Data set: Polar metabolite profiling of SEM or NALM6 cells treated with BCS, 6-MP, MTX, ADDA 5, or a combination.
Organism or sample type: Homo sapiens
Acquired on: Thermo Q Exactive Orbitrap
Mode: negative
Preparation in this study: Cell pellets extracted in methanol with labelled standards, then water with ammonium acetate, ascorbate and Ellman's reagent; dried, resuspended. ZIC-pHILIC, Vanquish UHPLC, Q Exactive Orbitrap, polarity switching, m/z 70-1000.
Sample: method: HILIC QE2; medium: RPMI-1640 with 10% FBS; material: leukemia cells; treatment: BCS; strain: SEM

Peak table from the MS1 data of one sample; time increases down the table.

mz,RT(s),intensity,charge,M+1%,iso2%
90.028,397,1.4e5,-,-,-
563.008,397,1.3e5,-,-,-
394.751,398,2.8e5,-,-,-
84.333,398,4.5e5,-,-,-
216.031,398,3.0e5,-,-,-
122.002,398,2.1e5,-,-,-
275.997,398,1.3e5,-,-,-
277.009,400,1.8e6,-,-,-
246.024,400,7.1e5,1,16,-
218.029,400,1.9e5,-,-,-
762.970,400,1.8e5,-,-,-
237.125,400,1.7e5,-,-,-
351.012,401,2.0e6,-,-,-
274.998,401,2.8e5,-,-,-
782.950,401,1.9e5,-,-,-
798.943,401,1.9e5,-,-,-
154.998,401,1.9e5,-,-,-
141.021,401,1.4e5,-,-,-
150.043,401,1.4e5,-,-,-
187.023,403,1.0e6,-,-,-
395.167,403,3.0e5,-,-,-
219.017,403,2.3e5,-,-,-
87.045,403,1.4e5,-,-,-
261.010,404,4.9e5,-,-,-
780.951,404,7.4e5,-,-,-
275.029,404,2.8e5,-,-,-
166.055,404,2.6e5,-,-,-
232.008,404,2.2e5,-,-,-
744.989,404,1.6e5,-,-,-
189.005,404,1.3e5,-,-,-
100.012,404,1.2e5,-,-,-
199.992,407,1.6e5,-,-,-
188.027,407,1.6e5,-,-,-
557.024,407,1.5e5,-,-,-
781.954,408,2.9e5,-,-,-
204.013,408,2.1e5,-,-,-
294.994,408,2.1e5,-,-,-
80.780,408,1.9e5,-,-,-
213.079,408,1.5e5,-,-,-
99.009,410,1.7e6,-,-,-
